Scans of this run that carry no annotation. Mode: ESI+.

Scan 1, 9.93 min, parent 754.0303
81.0334 6
87.0464 100
117.0937 15
145.0886 12
146.0898 8
158.9669 6
175.1384 9
203.1349 21
204.1387 15
216.9255 8
226.9563 8
229.1493 7
233.1769 7
261.1761 14
417.2597 7
457.3009 6
733.5140 14
733.9971 6
751.5108 8
754.0270 7

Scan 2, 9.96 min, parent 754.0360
81.0340 5
87.0460 100
88.0493 5
99.0816 3
115.0772 6
117.0947 16
145.0907 10
157.1289 7
175.1389 13
200.1271 5
203.1321 27
204.1373 5
229.1486 5
233.1822 4
255.1675 3
261.1814 10
291.2203 3
330.8996 3
341.2018 7
359.2115 4
399.2453 4
417.2521 7
475.2982 6
591.3921 3
649.4229 4
733.5066 6
734.0234 6
734.5185 4
754.0359 4

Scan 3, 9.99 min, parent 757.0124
81.0345 3
87.0461 34
145.0889 4
200.1265 3
203.1335 9
204.1348 1
226.9543 3
229.1489 2
258.1704 2
261.1758 2
319.2197 1
341.2009 2
359.2206 1
417.2532 2
418.2653 1
475.2985 3
533.3441 2
649.4238 2
650.4383 1
707.4732 1
727.4933 1
733.5062 5
734.0072 4
734.4985 1
734.5386 2
754.0386 2
754.5491 2
757.0140 100

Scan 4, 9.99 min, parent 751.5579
81.0343 4
87.0465 100
88.0511 3
117.0935 9
145.0896 8
158.9680 3
175.1368 11
200.1281 7
203.1332 31
204.1367 6
226.9588 4
229.1504 4
233.1754 4
255.1613 9
261.1727 10
319.2215 8
341.2059 9
399.2373 3
417.2588 6
475.2981 5
533.3422 6
632.4283 4
647.4188 4
707.4669 5
725.4991 5
733.5133 5
749.4977 5

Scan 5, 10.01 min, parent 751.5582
81.0335 5
87.0468 100
88.0499 5
99.0834 4
117.0945 12
145.0901 9
157.1261 7
175.1362 8
200.1266 10
203.1323 22
204.1340 5
216.9270 6
226.9575 9
233.1794 7
261.1784 18
341.2013 7
399.2487 7
417.2578 10
475.3014 9
533.3434 7
591.3754 4
707.4655 4
733.5052 8
748.5163 7

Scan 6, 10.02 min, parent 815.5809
99.0829 4
115.0823 3
117.0944 12
157.1040 4
157.1272 3
175.1392 7
186.1279 5
215.1519 5
226.9564 2
233.1802 3
244.1707 4
313.2068 4
331.2220 3
353.2402 2
371.2518 2
389.2578 9
390.2677 3
429.2877 2
447.3027 9
448.3116 3
487.3310 3
505.3498 4
563.3975 7
564.4033 3
621.4310 5
679.4791 7
680.4829 4
737.5239 6
738.5319 3
795.5560 4
796.5663 4
815.5792 100

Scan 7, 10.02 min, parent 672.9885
99.0849 23
117.0922 24
157.1279 44
158.1289 16
215.1675 22
226.9637 14
352.8456 19
669.4439 86
669.9425 100
670.4489 66
670.9620 26
671.4395 13

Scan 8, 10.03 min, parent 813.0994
87.0465 30
99.0818 15
117.0937 100
157.1073 16
157.1296 25
159.1460 14
175.1377 45
186.1282 65
215.1540 30
233.1826 37
291.2229 15
313.2040 18
331.2172 14
371.2427 15
389.2631 54
445.2987 13
447.3033 47
448.2996 13
505.3490 51
506.3415 18
561.3797 16
563.3889 34
564.4006 17
619.4202 13
621.4385 43
622.4445 13
679.4665 16
679.4957 18
737.5106 22
738.5217 19
795.5640 26

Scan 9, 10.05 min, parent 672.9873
99.0816 25
115.0795 17
117.0933 24
157.1262 94
177.1250 27
215.1696 24
352.8481 21
652.4589 19
652.9583 25
669.4457 64
669.9493 100
670.4416 66
670.9485 31

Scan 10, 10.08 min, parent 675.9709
157.1262 12
371.2454 5
411.2850 5
652.4606 12
652.9713 7
675.9666 100

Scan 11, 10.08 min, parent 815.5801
87.0469 3
99.0840 3
115.0818 2
117.0932 7
157.1074 4
157.1276 4
175.1368 5
186.1303 5
215.1513 4
226.9574 2
233.1811 3
255.1649 2
273.1982 2
302.2161 2
331.2150 3
349.2668 2
371.2458 3
389.2626 6
447.3029 10
448.3029 3
503.3290 4
505.3415 6
506.3545 3
561.3644 3
563.3886 11
564.3948 3
621.4382 6
622.4426 3
679.4684 6
680.4841 4
737.5196 7
738.5193 3
786.0348 2
795.5609 4
796.5710 3
815.5829 100

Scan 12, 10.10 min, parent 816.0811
81.0325 2
87.0459 3
99.0829 4
115.0798 4
117.0943 13
157.1071 5
157.1276 8
175.1378 7
177.1238 4
186.1284 7
226.9565 2
233.1842 6
273.1898 3
352.8084 3
371.2496 5
389.2615 11
447.3040 11
496.3447 2
505.3474 13
506.3455 3
563.3901 6
564.3942 3
621.4307 9
679.4761 8
680.4725 3
737.5103 4
785.5509 4
786.0377 2
795.5592 6
796.5748 3
814.5729 14
816.0852 100

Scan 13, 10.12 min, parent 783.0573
81.0343 4
87.0463 100
117.0934 21
145.0905 17
157.1266 5
175.1367 11
200.1260 16
203.1337 30
204.1401 5
226.9591 5
229.1480 6
233.1821 11
255.1619 4
258.1720 5
261.1797 14
319.2226 4
341.2030 6
399.2459 6
417.2530 6
475.2943 8
476.2956 4
515.3294 4
533.3296 4
649.4257 5
762.5283 7
763.0264 5
779.5491 4
780.5576 4
783.0587 8

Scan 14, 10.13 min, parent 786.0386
81.0320 1
87.0464 24
117.0927 1
145.0905 4
157.1245 1
200.1267 6
203.1352 9
204.1351 1
226.9600 2
229.1483 1
261.1766 3
319.2222 2
341.2023 2
399.2405 3
417.2546 2
475.3066 2
533.3414 1
592.3852 2
707.4685 1
762.5324 4
763.0286 2
765.5206 2
783.0529 2
783.5551 3
784.0574 2
786.0358 100

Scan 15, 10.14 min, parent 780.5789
87.0462 100
88.0484 5
117.0953 10
145.0894 6
157.1269 7
175.1391 13
200.1265 12
203.1337 32
226.9577 7
229.1512 8
233.1817 8
261.1761 15
262.1798 5
319.2182 6
359.2157 5
399.2467 6
417.2551 9
418.2612 6
429.2910 3
457.2958 3
475.3008 7
533.3421 5
591.3811 4
649.4365 4
707.4794 4
762.5351 6
763.0444 6
765.5068 7

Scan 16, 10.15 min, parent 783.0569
81.0345 5
87.0462 100
88.0503 3
115.0775 5
117.0934 12
145.0902 12
175.1357 4
200.1240 9
203.1330 31
204.1358 7
226.9575 5
229.1473 7
233.1819 4
255.1677 3
261.1759 14
319.2197 7
341.2029 5
359.2127 5
399.2446 4
417.2516 8
533.3436 4
649.4305 6
707.4661 4
762.5282 6
763.0355 9
763.5272 5
765.5211 5
783.0532 8

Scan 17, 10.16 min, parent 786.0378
81.0318 1
87.0462 25
88.0491 2
99.0826 1
117.0943 1
145.0883 3
200.1261 4
203.1335 8
204.1374 1
226.9572 3
229.1478 2
233.1782 1
261.1769 3
319.2208 2
341.2047 3
359.2141 2
399.2449 2
417.2504 3
475.3048 2
533.3469 3
591.3851 2
649.4300 1
707.4702 2
762.5249 3
763.0297 2
765.5115 2
783.0654 2
783.5611 3
784.0583 2
786.0351 100

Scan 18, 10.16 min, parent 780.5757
81.0332 3
87.0465 100
88.0498 5
115.0809 4
117.0938 18
145.0907 13
157.1264 4
175.1356 8
176.1424 4
200.1284 9
203.1340 36
204.1367 6
226.9525 3
229.1510 7
233.1818 5
258.1714 5
261.1773 14
291.2221 4
319.2161 8
341.2038 7
359.2137 4
399.2397 5
417.2604 11
418.2630 4
457.2888 4
475.3023 5
533.3343 5
649.4266 9
689.4781 4
765.5226 4
778.5179 3
779.0201 3

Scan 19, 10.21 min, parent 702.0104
87.0445 22
90.9799 12
99.0838 23
117.0954 31
157.1265 83
158.9688 19
215.1708 33
216.9270 15
226.9566 100
675.9703 19
681.4841 22
698.4682 98
698.9763 47
699.4130 11
699.4711 73
699.9639 25

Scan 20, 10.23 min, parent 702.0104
87.0456 15
90.9793 11
99.0855 25
115.0776 12
117.0914 9
157.1259 63
158.9692 24
175.1404 12
184.8944 9
215.1676 19
216.9302 12
226.9555 42
233.1799 10
295.1902 9
353.2341 9
429.2842 11
675.4639 9
675.9745 9
681.4879 22
681.9774 10
698.4628 52
698.9680 100
699.4780 36
699.9725 26

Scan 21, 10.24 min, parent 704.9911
99.0827 6
157.1263 17
158.9676 8
215.1656 4
226.9585 20
362.9374 3
371.2474 4
429.2998 5
487.3377 3
681.4814 6
681.9918 10
704.9903 100

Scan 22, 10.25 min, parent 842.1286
81.0322 17
87.0460 40
99.0833 27
115.0779 17
117.0943 52
157.1082 60
157.1272 41
173.1274 17
175.1383 83
186.1304 54
215.1685 17
216.9335 18
226.9556 38
233.1788 62
244.1681 21
302.2183 19
302.7214 34
313.2043 36
331.2225 26
331.2549 20
389.2615 75
390.2589 33
447.3009 100
505.3441 62
506.3505 27
563.3905 100
621.4286 74
622.4353 19
679.4797 65
680.4782 23
737.5145 48
795.5600 31
796.5557 19

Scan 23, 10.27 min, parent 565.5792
90.9787 12
158.9689 18
226.9548 41
281.3026 18
282.2854 100
283.2909 28
284.2951 4
299.3140 34
300.3170 7
309.3340 17
310.3176 90
311.3210 31
327.3427 31
328.3498 6
429.3425 13
430.3485 4
505.3442 4
562.3573 8
563.3441 4
563.3888 11
565.5767 14

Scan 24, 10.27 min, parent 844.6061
87.0476 1
99.0828 3
115.0779 3
117.0933 8
157.1069 5
157.1280 2
175.1351 4
186.1278 6
215.1513 2
216.9272 2
226.9584 2
233.1832 3
244.1761 2
313.2068 1
331.2156 3
389.2596 8
447.3036 9
448.3088 3
505.3528 7
506.3532 2
563.3880 8
564.3914 2
621.4371 5
622.4306 3
679.4769 5
680.4891 2
737.5210 3
738.5354 2
795.5657 4
796.5602 3
814.5551 4
815.0560 3
841.2520 4
841.5878 1
842.6431 2
844.6031 100

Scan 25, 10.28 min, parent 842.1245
99.0815 16
115.0798 23
117.0934 100
137.1106 14
157.1063 33
157.1262 28
175.1394 68
176.1450 16
186.1286 64
206.1473 16
215.1507 40
226.9571 38
233.1777 48
255.1609 23
273.1943 13
291.2272 18
302.2194 16
313.2103 32
331.2164 13
389.2599 47
447.3055 56
448.3089 27
505.3477 79
506.3472 32
561.3765 17
563.3888 43
621.4366 61
622.4373 32
679.4743 46
680.4738 13
735.5042 17
737.5213 51
738.5190 24
795.5582 46
796.5693 19
814.5530 20

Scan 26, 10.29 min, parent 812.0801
87.0461 100
88.0509 7
117.0947 14
145.0887 9
157.1268 6
175.1371 12
200.1269 10
203.1329 34
204.1361 3
226.9558 3
229.1460 7
233.1812 13
261.1766 10
319.2167 5
341.2035 7
359.2136 4
377.2629 3
399.2457 4
417.2627 8
418.2615 3
475.3013 4
533.3383 4
649.4404 5
707.4700 5
791.5470 8
792.0541 5
792.5610 4

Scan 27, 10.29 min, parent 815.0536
81.0334 2
87.0460 28
88.0489 1
117.0940 3
145.0896 3
175.1370 2
200.1264 5
203.1322 11
226.9577 2
229.1470 2
233.1782 3
255.1666 2
261.1774 4
319.2201 1
399.2474 1
417.2604 4
457.2899 2
475.3022 1
515.3289 1
533.3382 2
591.3854 1
649.4215 2
707.4669 2
791.5475 2
792.0539 1
812.0809 3
812.5712 2
815.0566 100

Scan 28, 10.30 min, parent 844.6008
87.0471 2
99.0828 4
115.0762 2
117.0943 10
157.1093 4
157.1249 4
175.1356 7
177.1216 2
186.1291 5
206.1490 2
226.9562 2
233.1808 5
244.1734 3
331.2190 3
371.2483 2
389.2584 5
447.3024 10
448.3019 3
505.3449 7
506.3603 2
563.3893 9
564.3950 2
621.4308 8
622.4352 3
677.4533 2
679.4750 6
680.4742 2
737.5224 4
795.5620 4
814.5558 6
815.0605 10
815.5546 3
841.2569 5
842.1157 3
842.2543 2
844.6030 100

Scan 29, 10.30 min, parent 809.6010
81.0340 4
87.0462 100
99.0831 3
101.0981 3
117.0935 11
145.0891 10
157.1241 4
175.1393 12
200.1255 15
203.1332 45
204.1351 5
233.1798 7
255.1658 4
261.1768 14
319.2159 7
341.2062 4
359.2114 4
417.2551 6
457.2886 4
515.3331 4
533.3387 3
707.4724 4
765.5163 4
791.5532 4
792.0558 5
806.5467 4
807.5508 6
808.0299 5

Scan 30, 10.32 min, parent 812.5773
81.0322 9
87.0462 100
99.0822 5
117.0938 12
145.0896 19
157.1253 6
175.1382 9
200.1281 15
203.1335 34
204.1367 6
226.9563 4
233.1824 7
258.1701 6
261.1760 11
291.2222 5
319.2220 5
341.2001 9
359.2231 4
399.2427 5
417.2561 12
457.2915 4
475.2942 9
649.4209 6
707.4604 4
765.5125 5
791.5657 10
792.0461 5
812.5732 11

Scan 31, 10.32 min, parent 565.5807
90.9793 6
158.9683 14
226.9571 23
281.3029 14
282.2480 3
282.2870 100
283.2895 19
284.2928 2
299.3114 31
300.3156 9
309.2972 2
309.3347 20
310.3181 98
311.3226 26
327.3445 24
328.3479 6
429.2978 2
429.3435 7
430.3455 3
562.3400 9
563.3634 4
563.3942 7
565.5793 12

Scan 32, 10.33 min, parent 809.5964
81.0337 4
87.0465 100
88.0500 7
99.0821 6
117.0944 14
145.0889 14
157.1273 5
175.1385 5
200.1267 22
203.1337 39
204.1378 4
216.9310 5
226.9566 6
229.1477 11
233.1777 7
255.1638 4
258.1750 4
261.1760 25
319.2211 10
341.2017 7
359.2202 4
417.2562 8
475.3014 7
515.3298 4
533.3410 6
649.4225 4
791.5457 4
792.0556 6
805.5539 4
806.5500 8
807.5310 5

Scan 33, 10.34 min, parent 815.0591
81.0346 1
87.0461 24
88.0499 2
145.0914 2
157.1272 2
175.1413 1
200.1280 3
203.1326 7
216.9266 1
226.9538 1
229.1469 2
261.1766 3
341.2034 2
359.2139 1
399.2458 2
417.2550 3
475.3092 1
533.3499 2
591.3846 2
592.3917 1
649.4227 1
707.4739 1
708.4741 1
765.5045 1
791.5554 3
792.0453 3
792.5590 1
812.0852 2
812.5805 3
813.0771 2
815.0566 100

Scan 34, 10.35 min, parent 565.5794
90.9789 6
158.9684 13
184.8928 3
226.9568 21
281.3038 13
282.2283 3
282.2870 97
283.2925 25
299.3139 27
300.3204 5
309.3348 10
310.3190 100
311.3210 19
327.3471 25
328.3484 6
430.3518 3
562.3419 6
563.3376 5
563.3856 6
565.5819 12

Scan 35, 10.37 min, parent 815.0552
81.0337 3
87.0463 25
99.0807 3
115.0783 1
145.0906 3
175.1382 2
200.1269 1
203.1335 8
226.9602 2
229.1496 4
258.1693 1
261.1745 4
319.2119 1
341.2031 2
359.2129 2
417.2525 4
418.2628 1
475.2919 2
533.3455 2
591.3941 2
707.4710 1
733.5137 2
765.5142 2
791.5511 2
792.0632 2
793.0491 1
812.0769 2
812.5839 3
813.0821 2
815.0564 100

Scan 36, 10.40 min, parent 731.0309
87.0478 17
90.9794 11
99.0822 24
115.0797 19
117.0908 10
157.1274 93
158.1308 12
158.9673 11
175.1362 9
177.1239 22
215.1686 21
226.9554 25
233.1843 12
264.1881 12
429.2887 14
704.4760 9
710.5069 11
711.0154 10
727.4911 100
727.9895 95
728.4965 68
728.9951 23
729.5030 16

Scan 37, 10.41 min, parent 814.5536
87.0468 20
145.0958 2
200.1277 8
203.1335 9
229.1490 2
233.1794 4
261.1766 3
319.2194 5
371.2529 2
475.2955 2
733.5172 2
812.0718 2
812.5826 3
814.5536 100

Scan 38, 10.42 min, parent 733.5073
87.0460 5
99.0834 4
115.0793 3
157.1263 17
158.1284 3
177.1240 3
206.1447 4
215.1691 3
226.9555 11
371.2473 3
429.2923 2
487.3314 2
698.9667 2
710.4954 2
711.0075 3
730.5134 2
731.5441 2
733.5081 100

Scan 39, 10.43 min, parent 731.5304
87.0433 13
99.0836 18
115.0787 20
133.0896 17
157.1273 100
158.9665 22
175.1385 13
177.1236 18
206.1455 15
215.1700 25
226.9572 48
371.2460 17
705.0007 14
705.4948 16
710.5071 22
727.9904 93
728.4876 67
728.9875 30
729.4900 29

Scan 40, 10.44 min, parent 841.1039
87.0466 100
99.0804 6
115.0797 5
117.0930 20
145.0896 18
157.1277 10
175.1400 7
200.1262 22
203.1333 31
204.1376 5
226.9574 8
229.1502 6
233.1797 8
255.1604 4
258.1738 8
261.1770 12
319.2195 16
341.1989 6
417.2521 6
429.2921 4
573.3864 4
707.4750 6
820.5676 6
821.0786 6
821.5388 5
823.5531 5
841.0998 13

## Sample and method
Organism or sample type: Mus musculus
Acquired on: maXis
Preparation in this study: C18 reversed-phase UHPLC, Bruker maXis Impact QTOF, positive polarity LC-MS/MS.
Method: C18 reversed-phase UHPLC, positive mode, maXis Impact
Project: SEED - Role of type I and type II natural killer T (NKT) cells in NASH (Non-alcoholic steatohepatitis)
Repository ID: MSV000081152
